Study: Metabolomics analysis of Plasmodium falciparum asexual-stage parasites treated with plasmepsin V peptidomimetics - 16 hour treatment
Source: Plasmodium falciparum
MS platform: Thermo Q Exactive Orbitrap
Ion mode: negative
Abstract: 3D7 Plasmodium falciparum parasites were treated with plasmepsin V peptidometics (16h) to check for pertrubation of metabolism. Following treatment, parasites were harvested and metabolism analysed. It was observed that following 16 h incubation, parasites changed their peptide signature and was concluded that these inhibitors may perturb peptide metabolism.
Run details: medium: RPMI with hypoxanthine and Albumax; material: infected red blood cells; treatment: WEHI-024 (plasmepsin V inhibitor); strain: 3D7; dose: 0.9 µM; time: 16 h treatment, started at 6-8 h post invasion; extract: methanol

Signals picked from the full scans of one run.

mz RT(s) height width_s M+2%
838.059 438 7.1e4 13 -
719.766 438 6.5e4 10 -
327.181 438 5.0e4 8 -
188.916 438 4.8e4 9 -
789.788 438 4.4e4 6 -
100.993 438 4.1e4 9 -
846.587 439 4.9e4 36 -
748.530 439 4.1e4 11 -
666.281 440 7.9e4 6 -
901.703 440 5.6e4 10 -
958.660 440 4.7e4 5 -
199.170 441 1.1e5 72 -
848.665 441 1.1e5 26 -
281.140 441 6.3e4 20 -
932.698 441 5.3e4 23 -
836.544 441 4.7e4 15 -
377.158 441 4.3e4 26 -
526.837 442 1.3e5 13 -
228.908 442 6.8e4 9 -
328.156 442 5.9e4 10 -
122.958 442 4.9e4 12 -
716.791 443 6.9e4 14 -
652.812 443 6.2e4 9 -
742.540 443 5.4e4 15 -
825.229 443 4.6e4 4 -
137.024 444 8.6e4 18 -
188.963 444 4.8e4 10 -
317.140 444 4.4e4 18 -
844.574 444 4.3e4 16 -
420.878 445 7.6e4 10 -
143.035 445 4.5e4 9 -
269.248 445 4.3e4 21 -
326.188 446 9.4e4 18 -
213.186 446 6.9e4 18 -
133.066 446 5.6e4 17 -
150.998 446 5.6e4 11 -
960.675 446 5.5e4 8 -
119.050 446 5.2e4 6 -
145.123 446 5.1e4 10 -
325.156 446 4.1e4 28 -
220.147 447 8.7e4 26 -
164.900 447 8.3e4 10 -
181.992 447 7.8e4 9 -
212.075 447 6.3e4 30 -
157.051 447 5.3e4 8 -
135.971 447 4.2e4 22 -
122.000 448 1.7e5 60 -
162.903 448 1.5e5 10 -
297.153 448 1.4e5 28 -
199.007 448 1.1e5 21 -
766.541 448 6.1e4 12 -
130.087 448 5.4e4 17 -
211.134 448 5.4e4 15 -
845.643 448 4.4e4 10 -
958.662 448 4.4e4 5 -
735.531 448 4.1e4 8 -
847.659 449 2.2e5 157 -
235.170 449 1.1e5 20 -
134.061 449 6.0e4 6 -
206.960 449 5.5e4 10 -
243.196 449 5.4e4 13 -
258.052 449 4.8e4 14 -
755.234 449 4.8e4 10 -
241.217 449 4.5e4 8 -
135.945 449 4.1e4 5 -
107.996 449 4.1e4 9 -
178.051 450 2.4e5 16 -
129.092 450 1.1e5 17 -
222.086 450 1.0e5 13 -
225.114 450 7.4e4 12 -
382.207 450 4.9e4 19 -
210.114 450 4.5e4 6 -
524.868 450 4.2e4 8 -
309.172 451 7.4e4 24 -
674.799 451 7.1e4 5 -
138.020 451 6.4e4 17 -
822.584 451 5.5e4 6 -
313.238 451 5.4e4 6 -
184.991 451 4.2e4 9 -
213.150 451 4.1e4 7 -
207.139 452 1.4e5 21 -
236.105 452 1.1e5 24 -
188.957 452 6.5e4 7 -
247.072 452 4.6e4 13 -
197.118 452 4.2e4 5 -
91.639 452 4.2e4 4 -
339.200 453 1.5e5 33 -
238.109 453 1.2e5 21 -
221.155 453 1.1e5 20 -
182.989 453 8.6e4 14 -
386.182 453 8.3e4 13 -
233.155 453 6.4e4 20 -
239.129 453 6.2e4 6 -
250.145 453 5.5e4 5 -
213.160 453 5.1e4 4 -
652.790 454 1.1e5 11 -
171.012 454 1.0e5 6 -
255.088 454 8.3e4 5 -
321.106 454 6.8e4 4 -
160.077 454 6.4e4 8 -
211.098 454 6.4e4 8 -
118.041 454 6.4e4 3 -
199.134 454 6.1e4 6 -
464.315 455 1.3e5 6 -
234.064 455 1.2e5 7 -
171.139 456 2.4e5 21 -
601.257 456 2.4e5 6 -
569.265 456 2.2e5 8 -
335.101 456 2.0e5 5 -
239.140 456 1.9e5 34 -
214.145 456 1.9e5 4 -
141.092 456 1.7e5 5 -
140.072 456 1.7e5 6 -
641.276 457 2.4e5 6 -
145.087 457 2.1e5 8 -
476.278 457 1.9e5 5 -
482.328 457 1.8e5 4 -
112.833 457 1.8e5 5 -
199.097 457 1.6e5 6 -
213.077 457 1.3e5 4 -
666.917 458 2.1e5 5 -
159.066 458 2.1e5 4 -
685.291 458 2.0e5 7 -
173.082 458 1.7e5 5 -
201.113 458 1.6e5 6 -
215.092 458 9.5e4 9 -
92.067 458 8.8e4 5 -
713.476 458 2.2e5 5 -
173.046 458 1.0e5 6 -
154.992 459 2.3e5 3 -
481.751 459 1.9e5 6 -
244.020 459 1.7e5 4 -
812.970 459 1.7e5 7 -
309.992 459 1.6e5 3 -
965.518 460 1.0e5 5 -
455.949 460 9.0e4 4 -
389.135 461 1.3e5 9 -
1040.046 461 8.1e4 6 -
266.028 461 7.9e4 4 -
876.691 462 8.9e4 11 -
194.064 462 8.8e4 10 -
171.139 463 7.2e4 6 -
284.268 463 6.5e4 6 -
469.246 463 6.0e4 4 -
188.967 464 8.3e4 10 -
122.958 464 7.9e4 12 -
122.983 464 6.0e4 4 -
100.978 465 7.8e4 8 -
168.962 465 6.6e4 6 -
739.762 466 6.2e4 18 -
329.114 466 5.2e4 9 -
100.974 467 8.8e4 5 -
705.800 467 7.8e4 6 -
769.773 467 7.5e4 10 -
119.050 467 6.3e4 7 -
485.854 467 5.8e4 23 -
325.904 467 5.7e4 9 -
348.888 468 1.6e5 24 -
188.957 468 1.4e5 109 -
613.299 468 8.9e4 9 -
878.211 468 7.8e4 4 -
160.025 468 6.6e4 4 -
730.784 468 5.3e4 9 -
368.384 469 2.2e5 120 -
886.727 469 9.2e4 7 -
984.172 469 9.1e4 7 -
469.140 469 8.9e4 9 -
207.953 470 2.1e5 123 -
122.977 470 9.1e4 21 -
820.572 470 6.0e4 11 -
169.098 471 1.5e5 132 -
674.799 471 1.4e5 28 -
167.961 471 1.3e5 103 -
747.791 471 8.1e4 17 -
811.762 471 6.1e4 12 -
724.775 471 6.0e4 9 -
150.056 472 6.0e4 9 -
919.700 472 5.5e4 8 -
928.719 472 5.1e4 10 -
526.836 473 1.5e5 9 -
719.264 473 9.4e4 9 -
874.676 473 8.0e4 11 -
91.639 473 6.9e4 14 -
560.818 473 6.6e4 7 -
100.999 473 5.8e4 8 -
547.827 473 5.6e4 14 -
683.822 473 5.5e4 8 -
188.911 473 8.7e4 9 -
944.026 473 7.7e4 5 -
746.756 473 7.4e4 5 -
188.973 473 7.3e4 10 -
833.745 473 7.2e4 7 -
228.977 473 5.1e4 9 -
961.691 473 5.0e4 7 -
767.416 474 1.7e5 29 -
133.992 474 1.4e5 9 -
610.826 474 1.0e5 13 -
233.060 474 8.6e4 11 -
719.097 474 7.8e4 8 -
1116.639 474 6.1e4 18 -
983.675 475 1.8e5 34 -
441.864 475 1.2e5 23 -
736.801 475 9.6e4 12 -
1120.633 475 8.4e4 3 -
420.877 475 4.6e4 20 -
860.049 476 1.2e5 29 -
495.841 476 1.1e5 18 -
482.254 476 8.1e4 15 -
683.775 476 6.8e4 6 -
298.190 476 6.5e4 16 -
163.964 476 6.2e4 20 -
228.901 476 5.0e4 5 -
185.971 477 1.9e5 126 -
663.807 477 9.9e4 29 -
739.262 477 8.7e4 9 -
633.797 477 5.6e4 8 -
308.125 478 1.2e5 15 -
979.345 478 8.0e4 20 -
100.979 478 7.9e4 12 -
864.724 478 6.9e4 14 -
853.757 478 5.0e4 13 -
760.755 479 1.2e5 26 -
813.733 479 1.0e5 8 -
122.958 479 8.2e4 12 -
661.452 479 6.9e4 16 -
1142.617 480 9.7e4 15 -
855.727 480 9.4e4 27 -
833.745 480 9.0e4 9 -
96.970 480 5.5e4 10 -
233.155 480 5.3e4 18 -
100.992 480 5.3e4 7 -
758.778 481 1.0e5 13 -
749.764 481 1.0e5 14 -
738.113 481 9.4e4 12 -
227.202 481 6.5e4 10 -
557.842 482 9.4e4 7 -
845.230 482 6.7e4 7 -
928.718 482 6.3e4 9 -
898.210 482 5.5e4 16 -
462.868 483 2.4e5 84 -
754.085 483 1.7e5 23 -
732.094 483 1.6e5 61 -
931.191 483 6.8e4 4 -
825.730 484 1.6e5 119 -
313.918 484 1.3e5 50 -
873.674 484 1.2e5 27 -
101.061 484 9.4e4 10 -
652.789 484 8.0e4 16 -
732.762 484 6.5e4 9 -
822.754 485 8.8e4 9 -
1003.671 485 7.9e4 7 -
864.734 485 7.6e4 5 -
193.123 485 5.9e4 7 -
630.835 485 5.8e4 5 -
568.833 486 1.9e5 115 -
895.372 486 1.1e5 6 -
560.317 486 8.3e4 7 -
1071.976 486 7.7e4 13 -
130.087 486 6.9e4 6 -
825.060 486 5.1e4 12 -
580.313 487 9.3e4 8 -
115.040 487 9.1e4 13 -
686.280 487 8.5e4 11 -
228.913 487 7.3e4 11 -
1089.639 487 6.8e4 6 -
633.177 487 5.6e4 5 -
648.119 487 5.5e4 7 -
683.441 488 2.1e5 62 -
716.790 488 1.1e5 7 -
811.764 488 7.0e4 9 -
874.678 488 6.3e4 14 -
717.447 488 5.6e4 5 -
188.922 489 1.4e5 116 -
228.908 489 1.1e5 43 -
188.962 489 9.8e4 23 -
188.911 489 9.6e4 10 -
228.894 489 7.6e4 10 -
641.826 489 6.1e4 12 -
919.701 489 6.1e4 18 -
164.964 489 5.4e4 10 -
296.908 490 1.7e5 94 -
838.062 490 1.1e5 26 -
122.958 490 8.5e4 15 -
100.979 490 7.7e4 8 -
142.982 490 6.6e4 7 -
208.954 491 1.4e5 109 -
124.972 491 1.4e5 63 -
873.382 491 1.2e5 7 -
188.925 491 1.1e5 36 -
666.782 491 5.2e4 9 -
312.011 492 1.1e5 130 -
1116.639 492 7.5e4 12 -
256.236 492 6.5e4 15 -
100.993 492 6.4e4 12 -
277.144 492 6.0e4 11 -
100.997 492 5.8e4 10 -
730.786 492 5.4e4 17 -
738.113 493 9.5e4 6 -
91.639 493 7.0e4 10 -
122.000 493 6.9e4 12 -
193.123 493 5.4e4 8 -
226.049 493 1.6e5 10 -
886.727 493 1.1e5 10 -
122.983 493 8.6e4 9 -
188.916 493 7.5e4 21 -
332.013 493 7.3e4 12 -
548.827 493 6.2e4 5 -
122.954 493 5.9e4 10 -
228.901 493 5.7e4 7 -
972.685 493 5.6e4 11 -
381.203 494 6.4e4 11 -
306.076 494 5.9e4 8 -
780.764 495 1.2e5 13 -
310.031 495 1.1e5 8 -
826.730 495 7.3e4 12 -
379.890 495 7.2e4 8 -
298.190 495 5.4e4 10 -
245.129 496 2.2e5 14 -
694.808 496 1.0e5 7 -
314.918 496 7.5e4 22 -
270.038 497 1.5e5 11 -
666.282 497 1.2e5 6 -
736.800 497 8.8e4 9 -
336.898 498 2.2e5 112 -
643.797 498 1.2e5 6 -
792.246 498 7.0e4 12 -
397.985 498 5.0e4 11 -
250.940 499 2.3e5 121 -
123.971 499 1.5e5 121 -
813.735 499 9.9e4 10 -
122.977 499 9.6e4 29 -
754.420 499 7.3e4 9 -
652.817 499 7.1e4 12 -
482.254 499 5.8e4 5 -
143.070 499 5.7e4 18 -
1071.977 500 5.9e4 10 -
351.094 500 5.5e4 11 -
655.291 500 5.2e4 10 -
613.801 501 1.8e5 124 -
772.246 501 9.5e4 6 -
898.210 501 7.4e4 19 -
864.728 501 7.3e4 7 -
792.746 501 6.7e4 11 -
178.051 502 1.8e5 16 -
119.050 502 5.7e4 7 -
579.276 503 5.8e4 19 -
504.859 503 5.5e4 11 -
101.989 504 1.3e5 71 -
146.980 504 1.1e5 13 -
473.859 504 1.1e5 15 -
666.781 504 8.1e4 9 -
91.639 504 7.2e4 18 -
339.200 504 7.0e4 7 -
1049.987 504 5.6e4 12 -
817.400 504 4.3e4 10 -
94.981 505 2.4e5 360 -
590.815 505 2.0e5 129 -
580.315 505 9.1e4 14 -
705.799 505 7.5e4 10 -
100.992 505 6.9e4 9 -
188.907 506 1.0e5 10 -
614.802 506 7.7e4 16 -
228.889 506 6.7e4 5 -
984.175 506 6.3e4 9 -
802.742 507 2.4e5 118 -
402.872 507 1.6e5 99 -
122.985 507 8.0e4 4 -
767.751 507 7.2e4 10 -
273.925 507 6.3e4 18 -
228.901 507 5.4e4 6 -
569.265 507 4.7e4 12 -
1056.654 508 6.5e4 7 -
979.347 508 6.0e4 13 -
689.454 508 5.7e4 10 -
130.087 508 5.4e4 8 -
696.777 509 2.2e5 107 -
825.228 509 7.1e4 8 -
116.929 510 2.4e5 159 -
453.850 510 2.0e5 119 -
442.863 510 9.9e4 6 -
303.909 510 8.0e4 10 -
686.780 510 6.5e4 11 -
762.486 511 6.7e4 10 -
1116.639 511 5.3e4 22 -
700.484 511 5.2e4 28 -
621.816 512 1.5e5 27 -
707.771 512 1.2e5 46 -
719.264 512 9.7e4 18 -
648.120 512 6.9e4 5 -
297.153 513 5.5e4 9 -
873.381 513 1.2e5 24 -
168.962 513 7.6e4 11 -
548.826 513 6.5e4 8 -
724.775 513 5.3e4 23 -
783.464 513 5.3e4 6 -
193.123 513 5.1e4 11 -
944.028 514 1.1e5 6 -
212.075 514 6.1e4 6 -
185.082 514 5.5e4 10 -
102.990 515 1.2e5 106 -
